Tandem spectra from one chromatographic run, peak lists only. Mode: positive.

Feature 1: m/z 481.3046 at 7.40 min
88.0434	5
89.0587	4
95.0813	6
148.0852	5
161.1250	4
179.1282	7
199.1701	5
203.0950	5
210.1135	5
212.0875	5
226.0835	4
228.2081	4
231.0659	6
233.1849	4
240.1033	4
255.2306	19
256.2357	21
257.2430	5
283.2635	24
284.0978	5
284.2750	9
287.1489	3
291.2267	6
357.1484	3
407.2963	3
421.2269	4
423.3552	3
430.1803	5
458.8403	5
463.3671	3
464.3958	5
469.2980	4
479.2831	4
479.3492	5
481.3058	100

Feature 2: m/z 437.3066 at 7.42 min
81.0673	27
87.0460	18
89.0573	10
91.0618	10
98.9828	100
99.1152	8
100.9881	8
111.1135	8
116.9945	8
123.1074	8
133.0841	41
145.0984	8
149.1331	10
171.1333	6
177.1103	23
194.1963	13
199.1656	9
207.0606	13
239.2397	6
261.2697	10
268.1762	8
268.2603	8
278.0933	9
283.2624	72
285.0987	9
377.2727	15
381.1555	7
392.2686	7
396.2417	8
417.3813	7
419.3028	11
421.3286	7
434.7776	12
435.2772	25
435.3048	23
435.3563	9

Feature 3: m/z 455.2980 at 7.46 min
89.0537	5
95.0873	4
98.9806	5
153.1654	4
155.0646	3
157.0847	6
171.1387	4
179.1685	4
223.1746	3
275.7030	4
277.2150	4
325.1356	4
351.2726	6
395.3008	3
436.3528	3
437.3064	3
453.3131	5
453.3539	4
455.2983	100

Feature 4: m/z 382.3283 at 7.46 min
77.0060	5
81.0298	6
81.0654	5
99.1129	6
118.0611	7
118.0843	100
121.0947	7
130.0943	5
193.1359	6
195.1454	9
207.1861	7
251.1240	10
326.3765	5
336.3126	6
338.3537	5
362.3282	5
363.3407	9
364.2987	5
380.2655	9
380.3602	5
382.3275	20

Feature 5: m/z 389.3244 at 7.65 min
89.0584	11
150.9220	2
173.1308	4
179.1741	5
186.1097	3
223.1001	3
225.0423	3
227.2043	2
251.0971	3
283.2619	100
284.2633	30
285.2700	3
341.1886	5
387.2103	4

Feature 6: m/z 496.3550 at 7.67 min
80.0524	13
89.0572	100
109.8885	12
117.0885	10
133.0840	66
134.0968	13
144.0748	38
146.0938	11
154.0977	10
166.0850	26
171.0654	10
173.1294	14
177.1086	46
188.1021	42
192.1751	12
210.1161	17
235.1689	11
244.1887	15
276.1502	12
278.2188	12
283.2653	25
284.2638	19
298.1577	17
329.1978	12
344.7562	11
373.2073	44
435.3044	13
479.3766	12
481.2533	12
485.1727	18
485.3346	15
485.8446	22
486.3535	16
493.3148	18
494.5571	17
494.7984	11

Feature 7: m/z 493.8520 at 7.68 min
88.0455	15
89.0572	55
90.0614	15
124.0798	14
129.0510	15
133.0835	100
144.0777	16
166.0915	28
173.1208	13
177.1104	78
188.1038	21
189.1091	15
199.1244	35
221.1396	23
239.1669	23
243.0980	14
247.0612	27
254.1394	37
257.2034	19
279.1129	16
283.1386	14
284.2797	16
298.6739	26
345.1807	15
362.2132	31
373.2160	97
482.8656	22
485.2444	16
485.3464	77
485.8397	35
486.3453	35

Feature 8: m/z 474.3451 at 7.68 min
84.8945	27
85.1037	22
88.9842	17
89.0582	100
96.0876	14
97.0987	20
98.9803	19
102.0660	17
118.0836	20
124.0780	20
133.0527	14
133.0824	76
134.0891	14
139.1427	15
155.0968	38
168.1032	16
175.0906	14
182.0828	16
188.0989	19
189.1058	17
232.1241	17
283.2503	15
292.2746	18
309.2739	46
310.2823	17
329.2476	14
351.1982	35
362.7325	28
427.2225	18
435.3702	16
438.7663	15
456.3402	25
459.3727	15
471.3105	25
471.3307	29
472.3398	42

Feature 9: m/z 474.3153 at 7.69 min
80.0542	6
89.0563	21
98.9823	8
124.0736	5
131.0698	4
133.0854	28
134.0926	7
144.0768	22
155.0996	18
162.9061	8
168.1039	5
177.1125	25
179.1318	4
199.1262	8
207.2035	7
210.1188	7
219.1232	6
221.1476	11
243.1593	7
268.1862	5
269.2778	4
283.2610	7
307.1754	5
309.2392	9
309.2773	70
310.2805	15
329.1842	5
343.2778	4
351.2010	5
352.2057	5
459.3545	11
460.3609	5
463.8177	4
471.3211	16
472.3258	6
474.3156	100

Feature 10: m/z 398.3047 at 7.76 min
86.0947	24
113.0559	6
121.0914	4
133.1048	10
176.1471	5
183.1052	7
200.0681	5
201.0795	3
202.0823	6
219.2152	7
237.1253	3
266.2520	6
282.3087	5
299.1549	4
335.8173	4
364.4426	3
396.3512	13
398.3048	100

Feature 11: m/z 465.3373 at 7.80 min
83.0059	51
109.0915	43
126.0171	39
129.9684	51
152.0814	47
155.1767	41
162.9061	45
165.0863	55
168.0621	67
173.1514	49
177.1087	92
178.1151	49
179.0919	100
181.1019	61
193.1847	39
198.0388	53
209.0315	47
217.1566	57
219.2154	45
223.0704	55
269.2426	39
336.2686	47
339.2690	94
345.2778	41
353.2800	57
403.3265	35
403.7400	43
405.2910	71
406.2921	41
445.3148	33
448.3047	33
462.2927	37
462.4970	69
463.3264	45

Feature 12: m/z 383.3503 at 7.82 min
85.0994	6
86.0971	19
95.0824	5
97.0972	8
99.1132	7
109.0999	100
110.0985	11
123.1143	4
125.1283	6
127.1099	35
132.1005	6
153.1202	4
153.1611	5
160.0891	8
165.0865	6
181.1960	9
203.1204	6
203.1472	6
221.2180	5
239.2302	7
251.2077	6
303.3015	6
307.2079	6
322.3135	5
338.3339	7
342.8564	6
365.2959	8
366.2524	6
366.3429	7
381.2696	6
381.3265	5

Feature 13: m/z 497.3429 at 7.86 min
83.0876	7
86.0583	6
87.0449	9
89.0567	18
102.0644	6
131.0719	7
133.0806	17
146.0921	11
155.0951	10
222.1398	7
240.1747	7
265.1540	12
267.1363	6
281.2995	9
284.2852	5
311.2303	7
311.2951	48
312.2978	8
327.1940	5
335.1786	5
342.3387	5
358.2611	5
364.1346	5
373.2157	9
386.3325	6
428.1959	7
433.3461	5
434.7602	8
445.8951	7
458.3472	9
494.3028	10
494.3994	6
494.5693	25
494.8209	35
495.3336	23
497.3391	100

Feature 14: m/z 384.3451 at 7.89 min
95.0836	6
109.1014	5
118.0839	100
119.0861	5
201.1618	7
245.1759	8
267.2614	6
327.1999	8
338.3343	6
339.3488	9
366.3344	5
382.2961	11
382.4351	7
384.3430	53

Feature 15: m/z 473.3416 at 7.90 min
85.0944	3
89.0574	28
90.0602	3
99.1172	2
102.0663	6
107.0635	2
115.1069	3
123.1111	3
133.0837	17
135.0984	3
143.1024	3
151.1581	3
155.0925	4
168.1045	2
174.1525	2
175.1291	6
177.1077	14
178.1141	2
199.1214	3
220.2098	2
221.1430	3
222.1414	4
227.1986	3
248.0723	2
265.1674	4
283.2611	3
309.1896	3
311.2491	3
311.2923	100
312.2974	21
313.2951	5
324.3260	6
363.7787	3
441.3027	3
470.3570	3
471.3296	6

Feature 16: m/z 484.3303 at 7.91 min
89.0578	7
97.0981	2
107.0823	2
109.0985	5
115.1159	3
123.1119	3
125.1301	6
133.0835	3
133.1026	3
159.1121	2
166.0869	7
174.1460	4
177.1117	5
188.0999	6
214.1474	5
233.1364	2
254.1781	3
267.2737	8
272.1930	2
299.1814	3
311.2202	4
311.2927	100
312.2970	20
313.3134	2
378.2333	3
415.2542	3
427.3081	2
443.3846	2
464.3333	2
465.4009	2
481.3480	7
482.3546	2
482.4000	4

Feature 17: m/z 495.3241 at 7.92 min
81.0720	2
89.0586	9
95.0831	3
99.1160	1
105.0663	1
133.0832	11
146.0698	2
155.0041	2
155.0974	1
161.1052	1
169.1179	1
177.1153	3
188.1031	3
199.1040	1
239.1471	2
249.1693	2
267.2648	2
311.1941	1
311.2936	51
312.2939	13
313.2970	1
477.4084	2
492.3398	1
493.5559	2
495.3218	100

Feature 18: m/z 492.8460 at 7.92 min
81.0678	6
89.0579	12
91.0742	4
109.0998	4
113.1306	3
133.0822	11
145.0161	6
149.1284	5
163.1481	4
172.1360	3
224.1702	4
227.1990	3
251.2156	4
255.1445	3
289.2915	3
311.2941	100
312.2953	8
315.1399	4
363.8324	4
385.3510	3
431.3101	3
435.3054	3
461.2313	3
477.4131	4

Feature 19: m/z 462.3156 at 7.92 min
83.0843	7
85.0999	8
89.0582	55
95.0801	9
97.0972	8
109.0631	8
117.0935	10
124.1166	7
126.0170	7
133.0829	32
151.0966	10
164.1036	11
165.1646	8
177.1071	8
183.1732	9
196.1191	8
201.1606	8
205.1598	7
219.1105	8
227.2003	10
239.1498	23
267.2657	21
268.2616	19
311.2946	100
312.3027	17
313.3073	12
331.3182	7
357.3396	7
370.2505	8
376.3416	6
383.3188	17
389.3072	6
405.2932	16
437.2300	7
446.4367	7
460.3634	8

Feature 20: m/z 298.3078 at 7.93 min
83.0846	3
84.0864	2
97.0989	5
116.1003	2
256.2613	100
257.2641	15
298.3083	84

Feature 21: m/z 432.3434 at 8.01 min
87.0415	7
95.0820	4
98.9816	20
119.0636	4
120.0788	47
133.0879	4
147.0582	4
148.0728	5
165.0939	5
166.0846	76
167.0897	14
172.1369	5
179.0721	6
189.0933	3
191.1014	4
194.9876	4
213.0049	4
221.2292	6
251.1837	6
255.0966	6
267.2805	5
283.2628	11
293.3305	3
311.0502	6
311.2956	100
312.2925	22
313.3103	4
393.9420	8
405.0137	3
416.3303	5

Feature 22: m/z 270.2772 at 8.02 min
214.2123	7
270.2765	100

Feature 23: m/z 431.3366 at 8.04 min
95.0840	3
98.9825	2
103.0490	3
107.1179	4
111.1144	3
119.0672	6
120.0817	15
121.0765	2
163.1169	2
165.0812	4
166.0867	13
212.9847	2
265.1091	3
283.2629	7
308.9423	3
311.2158	2
311.2925	100
312.2960	32
313.3031	2
343.7103	2
414.3312	2
429.3727	2

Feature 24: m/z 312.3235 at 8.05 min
85.0992	1
88.0715	4
95.0810	1
97.0981	1
98.9274	1
131.0929	1
137.1228	1
153.1266	1
164.0685	1
167.1788	1
197.1512	1
209.1059	1
231.1217	1
252.0263	1
270.2872	2
271.0955	1
280.2913	1
285.2545	1
310.1700	1
310.7424	1
312.3254	100

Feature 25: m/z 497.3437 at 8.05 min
98.9837	7
106.9820	4
115.0764	3
117.0384	3
125.0664	3
193.0624	3
217.0933	3
219.1979	4
243.1464	3
261.2503	3
311.2617	6
311.2876	11
318.2646	3
325.2622	3
337.3220	3
376.3584	3
457.4029	5
457.5153	4
460.0963	3
460.1554	3
465.3943	5
494.5598	10
495.5617	6
497.3391	100

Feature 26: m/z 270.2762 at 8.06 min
83.0848	13
85.0976	5
252.2684	6
270.2752	100

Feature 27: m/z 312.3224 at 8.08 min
83.0480	2
88.0745	2
117.0903	2
121.0762	2
163.1464	2
173.0753	2
178.8517	4
203.1241	2
223.0644	3
239.1498	2
268.2942	2
288.9956	3
309.7270	2
310.3140	7
312.3246	100

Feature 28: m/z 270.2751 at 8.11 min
83.0851	9
175.0683	7
181.0815	9
210.8780	6
231.0907	8
270.2765	100

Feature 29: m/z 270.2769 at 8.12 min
83.0825	2
84.0794	2
85.0981	1
196.1942	1
205.2267	1
206.8187	1
252.2718	2
254.2464	2
268.2617	1
270.2772	100

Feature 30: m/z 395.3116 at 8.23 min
85.0931	7
89.0585	11
109.0996	8
161.0921	6
162.0867	8
175.0658	8
177.0899	7
208.1007	11
217.1626	8
245.1629	12
265.2513	6
284.2641	12
318.0820	15
361.2725	9
376.2616	12
376.3696	11
381.1463	7
393.3549	7
395.3162	100

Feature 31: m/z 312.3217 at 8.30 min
85.0989	6
141.1232	6
185.0355	7
215.1433	7
215.1774	6
217.1484	6
268.2971	5
272.1121	11
293.0052	7
312.3246	100

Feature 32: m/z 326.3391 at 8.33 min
87.0414	7
115.0497	7
120.0882	9
131.0764	7
147.1035	8
167.1085	9
189.1362	5
228.2157	7
256.2319	10
268.2753	6
284.2967	7
296.0875	5
307.2622	5
324.3308	15
326.3401	100

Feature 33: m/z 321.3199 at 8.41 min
160.0858	4
223.0925	6
304.1478	3
319.2967	3
321.3242	100

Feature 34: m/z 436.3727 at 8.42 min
85.1003	5
88.0465	4
98.9555	2
98.9825	100
100.9847	3
101.0940	3
113.1303	4
114.1363	2
116.9917	9
121.0758	3
187.0848	3
224.1615	3
233.1849	3
267.1699	2
304.0865	2
314.1750	2
318.0753	2
434.2806	3

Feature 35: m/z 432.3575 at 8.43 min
98.9828	100
113.0948	7
116.9928	5
121.0610	5
126.0279	5
137.1111	7
149.0594	4
151.0711	9
151.1464	6
152.0820	10
153.0517	4
161.0922	4
163.0825	10
164.0800	8
165.0888	9
173.0924	6
176.0800	9
180.9785	5
189.0880	7
190.8995	5
191.1070	61
192.1096	9
193.0817	5
202.0984	5
207.1040	6
213.0040	12
214.9993	6
283.2570	4
311.2904	6
325.3128	15
338.1574	5
414.3532	10
415.3479	8
430.3214	9
430.3946	9
432.3615	46

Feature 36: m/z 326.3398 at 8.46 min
111.1178	8
113.0581	6
158.1566	8
159.0894	6
177.1069	9
177.1605	6
195.8895	8
233.1202	8
253.2734	8
256.2623	7
264.2396	7
266.2947	7
283.2461	7
284.2549	9
284.2927	100
284.9577	6
285.2950	34
286.2903	9
311.1427	9
312.3265	6
324.3230	21
324.8031	7
326.3382	99

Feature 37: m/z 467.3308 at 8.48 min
89.0597	18
126.0158	7
135.0795	7
147.1155	13
155.1012	9
157.1183	7
183.0774	9
189.1316	5
194.0370	10
217.1924	8
225.0515	6
228.1972	9
229.0104	6
229.0358	6
245.1798	7
277.1241	6
283.1264	9
302.0477	6
304.1502	12
323.2710	5
340.3185	7
341.2647	8
342.2867	8
347.2680	9
352.2379	8
405.3510	9
406.1794	8
407.2903	6
412.2854	9
420.3380	6
445.3748	7
447.3983	5
461.7053	6
464.2892	6
465.3611	6
467.3339	100

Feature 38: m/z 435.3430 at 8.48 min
98.9814	100
99.0405	5
99.9866	3
107.0690	3
117.0838	2
137.1341	4
149.0230	5
153.0652	3
178.9978	2
180.9782	3
192.9680	2
196.0018	3
197.0062	3
201.0025	6
209.1889	3
227.9717	2
228.9969	5
267.0881	4
267.1689	5
285.1809	5
310.3052	3
321.3238	3
357.3504	3
416.3139	3
418.4022	2
433.2946	16

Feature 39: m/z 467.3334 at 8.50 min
88.0457	7
89.0583	6
107.0695	6
126.0198	7
147.0978	6
171.1356	7
173.1189	6
227.1979	7
231.1529	6
241.1885	5
242.0540	6
242.2807	5
245.1923	6
285.8064	6
323.2724	6
341.2806	6
359.1972	5
433.3441	5
446.3800	4
447.3951	11
453.3111	9
457.0919	6
464.2752	7
464.4395	6
465.2723	4
467.3313	100

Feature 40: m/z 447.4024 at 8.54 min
82.0703	5
85.1002	6
89.0578	55
98.9809	14
111.1129	6
113.1275	5
121.0971	6
127.1436	17
133.0840	42
141.1608	6
165.1656	6
177.1095	20
178.1139	10
195.0931	8
195.1208	69
196.1294	8
225.2543	7
254.2876	13
318.2118	6
328.3258	4
331.3136	6
341.3279	7
357.3171	4
400.2354	7
403.3741	5
429.3777	6
430.3091	4
445.2251	6
445.3210	4
445.3519	5
447.4069	100

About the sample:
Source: Homo sapiens
Mass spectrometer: maXis
Preparation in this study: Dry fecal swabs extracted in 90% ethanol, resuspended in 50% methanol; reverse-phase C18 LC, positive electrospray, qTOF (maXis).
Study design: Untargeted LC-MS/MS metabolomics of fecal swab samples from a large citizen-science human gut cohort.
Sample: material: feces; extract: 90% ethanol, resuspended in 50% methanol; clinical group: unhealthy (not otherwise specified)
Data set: AmericanGut3K dataset
